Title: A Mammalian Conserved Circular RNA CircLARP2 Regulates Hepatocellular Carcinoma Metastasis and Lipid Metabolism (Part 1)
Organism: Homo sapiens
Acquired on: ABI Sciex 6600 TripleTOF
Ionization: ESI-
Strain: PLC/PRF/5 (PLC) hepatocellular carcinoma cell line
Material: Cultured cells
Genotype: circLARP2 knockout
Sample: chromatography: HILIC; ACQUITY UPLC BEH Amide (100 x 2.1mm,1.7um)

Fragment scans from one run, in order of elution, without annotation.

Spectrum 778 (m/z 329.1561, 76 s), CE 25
90.933 = 81
112.985 = 26
146.923 = 106
146.961 = 28
174.956 = 171
189.976 = 23
192.930 = 78
197.061 = 278
241.051 = 240
260.869 = 28
285.041 = 140
329.156 = 999

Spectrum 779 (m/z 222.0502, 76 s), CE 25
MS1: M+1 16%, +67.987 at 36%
137.035 = 22
154.062 = 999
154.898 = 52
164.038 = 32
194.042 = 49
213.755 = 85

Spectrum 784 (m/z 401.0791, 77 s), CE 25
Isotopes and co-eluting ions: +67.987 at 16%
112.985 = 999
141.034 = 88
180.973 = 171
215.125 = 147
248.910 = 225
264.875 = 135
307.753 = 84
313.101 = 528
331.110 = 993
333.000 = 117
357.090 = 622

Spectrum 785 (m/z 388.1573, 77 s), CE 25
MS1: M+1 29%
80.080 = 96
164.036 = 130
174.956 = 297
388.157 = 999

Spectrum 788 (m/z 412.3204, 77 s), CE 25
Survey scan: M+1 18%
99.025 = 141
112.077 = 131
145.098 = 208
158.129 = 165
368.332 = 212
412.324 = 999

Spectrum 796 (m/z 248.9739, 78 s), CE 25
112.985 = 711
154.973 = 16
180.912 = 96
180.924 = 40
180.973 = 19
248.974 = 999

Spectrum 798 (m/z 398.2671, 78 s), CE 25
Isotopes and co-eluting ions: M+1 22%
96.008 = 514
114.019 = 416
131.046 = 266
151.006 = 105
215.140 = 266
262.938 = 147
283.240 = 999

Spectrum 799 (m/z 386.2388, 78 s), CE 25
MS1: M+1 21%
110.892 = 28
112.985 = 46
190.129 = 32
250.016 = 36
386.239 = 999

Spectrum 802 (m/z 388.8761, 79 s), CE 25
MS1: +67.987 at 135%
76.557 = 112
96.486 = 112
106.471 = 100
174.956 = 999
177.459 = 101
231.429 = 127
235.442 = 105
252.908 = 143
304.913 = 121
314.407 = 112

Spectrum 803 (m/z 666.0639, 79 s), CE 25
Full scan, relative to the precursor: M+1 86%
84.044 = 150
143.082 = 180
182.011 = 158
215.200 = 251
242.944 = 198
463.977 = 183
538.047 = 192
666.063 = 999

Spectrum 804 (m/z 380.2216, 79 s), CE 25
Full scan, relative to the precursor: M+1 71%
174.956 = 999
175.959 = 568
182.832 = 267
196.038 = 311
244.033 = 424
244.891 = 248
380.221 = 661

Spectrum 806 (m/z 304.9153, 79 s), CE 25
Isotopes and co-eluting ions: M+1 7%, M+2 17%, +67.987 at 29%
146.961 = 152
174.956 = 999
304.915 = 38

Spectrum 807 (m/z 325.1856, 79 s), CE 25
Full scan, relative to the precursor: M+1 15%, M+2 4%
104.953 = 8
174.956 = 11
189.008 = 13
325.185 = 999

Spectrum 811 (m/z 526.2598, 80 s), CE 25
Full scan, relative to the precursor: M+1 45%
112.985 = 97
174.957 = 213
257.230 = 262
281.954 = 93
301.219 = 999
301.944 = 132
354.036 = 107
491.013 = 105

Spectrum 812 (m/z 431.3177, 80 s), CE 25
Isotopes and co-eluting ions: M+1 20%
94.898 = 68
158.978 = 134
164.927 = 62
174.955 = 109
216.151 = 64
376.443 = 57
431.318 = 999

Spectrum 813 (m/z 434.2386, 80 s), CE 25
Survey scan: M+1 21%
112.985 = 164
125.101 = 202
174.956 = 672
304.915 = 264
394.086 = 209
434.238 = 999

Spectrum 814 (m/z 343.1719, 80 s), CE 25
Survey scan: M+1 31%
92.879 = 51
119.049 = 141
138.927 = 176
144.131 = 56
206.916 = 230
211.113 = 345
214.264 = 168
223.113 = 123
238.820 = 69
242.961 = 54
277.792 = 55
343.172 = 999

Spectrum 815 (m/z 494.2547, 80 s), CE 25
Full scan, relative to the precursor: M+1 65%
152.995 = 999
174.956 = 374
407.223 = 507
466.251 = 310

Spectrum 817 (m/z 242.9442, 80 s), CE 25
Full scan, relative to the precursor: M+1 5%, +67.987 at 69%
146.961 = 281
174.956 = 999

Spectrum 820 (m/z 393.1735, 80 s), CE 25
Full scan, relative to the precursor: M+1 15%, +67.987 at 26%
104.953 = 52
126.150 = 57
174.955 = 51
189.008 = 72
325.186 = 999

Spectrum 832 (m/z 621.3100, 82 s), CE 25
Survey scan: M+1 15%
112.986 = 62
152.995 = 493
216.022 = 73
241.013 = 225
256.771 = 58
305.250 = 483
315.050 = 237
335.198 = 52
621.307 = 999

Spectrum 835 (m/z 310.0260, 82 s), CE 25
104.123 = 179
116.994 = 185
140.116 = 153
148.164 = 163
174.955 = 288
214.896 = 424
240.841 = 191
260.761 = 164
264.020 = 999

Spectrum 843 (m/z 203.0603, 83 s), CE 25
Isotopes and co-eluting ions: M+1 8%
114.938 = 77
116.051 = 23
118.966 = 85
156.999 = 52
158.998 = 28
161.013 = 999
175.066 = 24
175.988 = 21
203.060 = 224

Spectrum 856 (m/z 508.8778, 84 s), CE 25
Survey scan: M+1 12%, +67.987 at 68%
90.888 = 38
174.956 = 475
201.879 = 43
217.755 = 58
278.916 = 41
285.069 = 38
304.915 = 999

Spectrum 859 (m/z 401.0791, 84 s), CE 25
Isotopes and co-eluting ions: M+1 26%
86.904 = 100
99.896 = 106
112.985 = 999
164.927 = 118
174.955 = 214
180.973 = 131
235.832 = 119
248.908 = 146
264.875 = 172
264.938 = 216
313.099 = 519
331.110 = 962
333.003 = 122
357.089 = 720

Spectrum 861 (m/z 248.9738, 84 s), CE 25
112.985 = 815
180.912 = 91
180.923 = 70
180.973 = 22
248.974 = 999

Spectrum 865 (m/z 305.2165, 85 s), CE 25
146.961 = 193
174.956 = 999
305.217 = 172

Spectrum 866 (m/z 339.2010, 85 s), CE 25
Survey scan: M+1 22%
114.938 = 21
186.928 = 26
215.859 = 26
271.229 = 27
339.201 = 999

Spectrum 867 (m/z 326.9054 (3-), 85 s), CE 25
102.948 = 69
127.821 = 47
129.134 = 46
146.938 = 419
146.960 = 46
151.771 = 47
174.956 = 999
190.928 = 405
208.290 = 46
214.062 = 147
230.066 = 59
236.631 = 51
250.588 = 47
283.245 = 105
298.857 = 55
301.948 = 50
751.547 = 52

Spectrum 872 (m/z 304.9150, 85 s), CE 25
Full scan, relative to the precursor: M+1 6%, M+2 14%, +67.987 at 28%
146.961 = 168
174.956 = 999
304.915 = 37

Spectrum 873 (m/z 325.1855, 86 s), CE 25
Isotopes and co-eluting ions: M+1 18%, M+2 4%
94.070 = 8
104.954 = 9
126.904 = 9
142.938 = 8
146.960 = 10
152.128 = 7
174.956 = 26
189.008 = 24
325.185 = 999

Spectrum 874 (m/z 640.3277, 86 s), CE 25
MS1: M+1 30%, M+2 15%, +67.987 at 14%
96.967 = 205
168.043 = 275
172.093 = 205
174.955 = 330
213.784 = 455
213.807 = 646
223.804 = 229
270.077 = 352
283.243 = 512
284.935 = 213
301.900 = 248
327.234 = 999
464.468 = 255
580.303 = 698
594.242 = 282

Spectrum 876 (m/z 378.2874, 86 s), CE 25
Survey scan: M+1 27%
122.975 = 28
146.960 = 35
174.956 = 999
180.050 = 21
214.008 = 75
242.943 = 203
293.180 = 23
305.947 = 26
310.874 = 40
332.281 = 47

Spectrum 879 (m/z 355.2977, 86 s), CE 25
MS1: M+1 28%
145.097 = 69
174.956 = 59
203.938 = 66
218.983 = 365
301.910 = 70
314.376 = 53
355.298 = 999

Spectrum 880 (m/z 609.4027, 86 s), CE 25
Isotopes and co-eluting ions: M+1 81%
108.041 = 393
127.039 = 361
152.995 = 854
188.851 = 366
214.813 = 999
293.251 = 543
327.233 = 816

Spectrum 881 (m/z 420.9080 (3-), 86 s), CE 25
89.912 = 156
96.307 = 170
99.596 = 157
122.526 = 153
148.956 = 229
174.955 = 190
176.054 = 170
182.934 = 172
216.945 = 999
241.175 = 162
253.219 = 602
272.068 = 160
284.933 = 623
433.275 = 181
954.678 = 174

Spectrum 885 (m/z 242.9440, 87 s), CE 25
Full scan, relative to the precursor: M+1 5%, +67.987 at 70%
146.961 = 258
174.956 = 999

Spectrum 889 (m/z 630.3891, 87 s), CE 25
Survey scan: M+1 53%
101.116 = 150
135.118 = 128
148.039 = 120
164.071 = 263
283.243 = 203
630.390 = 999

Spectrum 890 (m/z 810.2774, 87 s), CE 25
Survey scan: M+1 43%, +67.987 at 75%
95.127 = 188
112.985 = 486
148.876 = 189
174.956 = 999
281.019 = 219
301.952 = 330
651.105 = 243

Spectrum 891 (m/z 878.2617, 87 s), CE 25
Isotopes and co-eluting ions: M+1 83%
112.985 = 325
174.955 = 999
214.098 = 399
224.959 = 186
242.945 = 349
250.035 = 180

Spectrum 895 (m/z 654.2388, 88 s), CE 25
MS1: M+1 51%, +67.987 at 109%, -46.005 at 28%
176.902 = 96
196.038 = 213
213.775 = 310
279.993 = 142
298.002 = 502
361.386 = 99
447.167 = 175
562.233 = 108
608.232 = 999

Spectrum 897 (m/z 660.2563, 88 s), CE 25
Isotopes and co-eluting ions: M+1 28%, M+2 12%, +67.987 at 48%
112.985 = 129
196.039 = 182
214.237 = 123
283.244 = 257
304.914 = 97
327.235 = 574
446.455 = 62
524.280 = 999
592.268 = 89

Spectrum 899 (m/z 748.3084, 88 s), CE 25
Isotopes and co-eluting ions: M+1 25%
112.985 = 999
158.922 = 120
375.203 = 147
584.025 = 122

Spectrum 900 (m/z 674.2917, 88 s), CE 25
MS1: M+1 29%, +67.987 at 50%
112.985 = 999
180.973 = 116
301.952 = 125
580.673 = 75
608.295 = 78
609.299 = 71

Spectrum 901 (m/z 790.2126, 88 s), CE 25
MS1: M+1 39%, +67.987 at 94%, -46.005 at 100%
82.098 = 220
216.090 = 417
410.876 = 224
457.194 = 340
608.233 = 999

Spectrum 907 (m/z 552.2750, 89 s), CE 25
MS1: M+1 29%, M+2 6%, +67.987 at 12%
78.958 = 58
140.012 = 112
168.043 = 23
196.038 = 69
224.070 = 187
229.197 = 97
242.044 = 113
242.080 = 54
283.244 = 532
327.234 = 999

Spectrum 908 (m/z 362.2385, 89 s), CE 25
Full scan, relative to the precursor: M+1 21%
158.978 = 46
164.927 = 30
174.955 = 13
213.905 = 29
226.966 = 11
294.032 = 12
294.885 = 18
362.238 = 999

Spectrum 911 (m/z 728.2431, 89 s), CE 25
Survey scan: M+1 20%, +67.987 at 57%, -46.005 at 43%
112.985 = 173
196.038 = 200
283.245 = 132
327.234 = 559
347.725 = 79
347.773 = 90
524.280 = 999
592.262 = 134

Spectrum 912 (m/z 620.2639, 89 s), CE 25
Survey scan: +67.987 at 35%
90.942 = 137
242.044 = 384
249.775 = 143
283.245 = 424
327.234 = 999
552.278 = 613
574.015 = 161

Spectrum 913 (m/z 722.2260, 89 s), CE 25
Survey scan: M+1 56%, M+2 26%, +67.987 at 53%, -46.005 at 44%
78.887 = 92
152.006 = 96
180.815 = 106
196.038 = 142
236.948 = 111
298.003 = 133
325.997 = 226
446.666 = 90
457.192 = 293
527.757 = 93
561.403 = 104
608.234 = 999
722.225 = 97

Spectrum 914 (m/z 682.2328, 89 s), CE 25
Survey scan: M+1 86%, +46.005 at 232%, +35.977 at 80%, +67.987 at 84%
98.110 = 385
112.985 = 957
174.956 = 442
192.113 = 386
196.039 = 912
298.002 = 685
325.997 = 854
327.238 = 408
539.356 = 381
546.259 = 441
608.233 = 999
682.231 = 701

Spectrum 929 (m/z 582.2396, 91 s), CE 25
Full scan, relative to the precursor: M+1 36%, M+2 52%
174.956 = 289
196.038 = 293
216.893 = 181
242.944 = 383
283.244 = 318
327.235 = 728
329.247 = 147
381.110 = 143
524.279 = 999
582.236 = 303

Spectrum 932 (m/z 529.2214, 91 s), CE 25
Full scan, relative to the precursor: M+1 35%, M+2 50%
99.939 = 73
174.956 = 65
214.992 = 89
215.011 = 100
224.070 = 148
260.250 = 72
303.234 = 289
304.237 = 999
304.269 = 79
395.784 = 71

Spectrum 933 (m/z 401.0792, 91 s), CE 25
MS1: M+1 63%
112.985 = 645
155.885 = 110
157.043 = 93
174.955 = 177
180.973 = 142
248.904 = 137
301.906 = 133
313.100 = 488
331.110 = 999
333.004 = 123
357.088 = 729

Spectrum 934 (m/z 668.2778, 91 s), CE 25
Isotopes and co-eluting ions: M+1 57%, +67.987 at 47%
90.871 = 156
120.033 = 156
174.956 = 999
241.895 = 161
663.300 = 168

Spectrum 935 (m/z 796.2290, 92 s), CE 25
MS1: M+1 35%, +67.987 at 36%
112.985 = 459
124.872 = 281
524.282 = 999
592.273 = 379

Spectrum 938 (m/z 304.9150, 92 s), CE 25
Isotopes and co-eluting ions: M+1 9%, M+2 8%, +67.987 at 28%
146.961 = 168
174.956 = 999
304.915 = 33

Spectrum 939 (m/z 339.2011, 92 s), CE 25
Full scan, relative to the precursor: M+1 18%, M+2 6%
126.905 = 8
217.229 = 6
339.201 = 999

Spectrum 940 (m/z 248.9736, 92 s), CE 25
112.985 = 769
180.912 = 109
180.923 = 62
180.973 = 27
213.956 = 20
248.974 = 999

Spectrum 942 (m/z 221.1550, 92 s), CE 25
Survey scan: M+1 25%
112.985 = 25
154.062 = 250
165.089 = 22
177.035 = 55
184.876 = 30
202.887 = 26
221.155 = 999

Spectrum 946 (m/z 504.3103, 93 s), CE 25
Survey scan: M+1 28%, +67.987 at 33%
164.927 = 22
174.956 = 38
214.087 = 40
224.068 = 77
242.081 = 24
279.234 = 999
504.311 = 186

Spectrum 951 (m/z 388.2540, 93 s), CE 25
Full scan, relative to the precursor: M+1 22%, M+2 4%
174.955 = 7
388.254 = 999

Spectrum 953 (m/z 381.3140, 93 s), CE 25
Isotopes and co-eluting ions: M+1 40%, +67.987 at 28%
174.956 = 84
215.838 = 88
381.315 = 999

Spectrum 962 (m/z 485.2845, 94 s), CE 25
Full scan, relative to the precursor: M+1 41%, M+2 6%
214.013 = 11
469.257 = 6
485.285 = 999

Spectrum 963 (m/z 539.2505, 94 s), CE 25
122.042 = 82
215.870 = 161
224.071 = 85
253.218 = 692
254.221 = 999
320.016 = 83
394.186 = 80
479.297 = 976

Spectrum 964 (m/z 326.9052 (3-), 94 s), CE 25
87.759 = 52
93.858 = 50
120.191 = 62
121.579 = 56
146.938 = 527
174.956 = 999
188.949 = 57
190.928 = 485
213.655 = 136
213.679 = 113
283.245 = 74
419.255 = 71
435.555 = 56
542.270 = 58
638.037 = 65
788.321 = 65

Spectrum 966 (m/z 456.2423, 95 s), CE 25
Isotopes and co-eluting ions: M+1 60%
174.956 = 124
251.926 = 46
256.797 = 49
304.916 = 53
388.255 = 999

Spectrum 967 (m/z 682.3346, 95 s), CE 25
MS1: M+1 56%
112.985 = 999
121.919 = 140
152.855 = 131
196.038 = 251
353.990 = 141
608.231 = 161

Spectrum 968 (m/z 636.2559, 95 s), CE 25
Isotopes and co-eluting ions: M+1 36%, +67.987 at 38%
107.883 = 95
112.985 = 98
196.038 = 214
255.991 = 95
277.187 = 96
291.867 = 107
303.235 = 999
500.281 = 983
568.257 = 238

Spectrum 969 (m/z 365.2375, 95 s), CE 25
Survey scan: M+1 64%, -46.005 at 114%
124.998 = 71
174.955 = 129
186.849 = 53
297.244 = 102
365.238 = 999

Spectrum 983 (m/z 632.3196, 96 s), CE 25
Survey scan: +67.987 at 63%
112.985 = 999
309.997 = 160
310.924 = 161
446.203 = 214
453.453 = 164

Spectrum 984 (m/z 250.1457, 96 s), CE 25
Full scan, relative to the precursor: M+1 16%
103.919 = 17
112.985 = 31
113.988 = 29
160.990 = 10
181.917 = 14
204.981 = 15
250.146 = 999

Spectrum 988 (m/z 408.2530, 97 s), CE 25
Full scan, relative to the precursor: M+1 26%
78.958 = 46
140.011 = 39
185.106 = 27
196.038 = 191
215.068 = 54
278.914 = 47
340.205 = 32
408.253 = 999

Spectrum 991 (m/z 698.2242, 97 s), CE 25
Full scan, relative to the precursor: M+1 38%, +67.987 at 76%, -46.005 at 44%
111.951 = 191
174.956 = 278
175.128 = 172
248.280 = 197
326.000 = 320
417.369 = 194
426.043 = 174
433.191 = 159
459.941 = 170
584.234 = 999
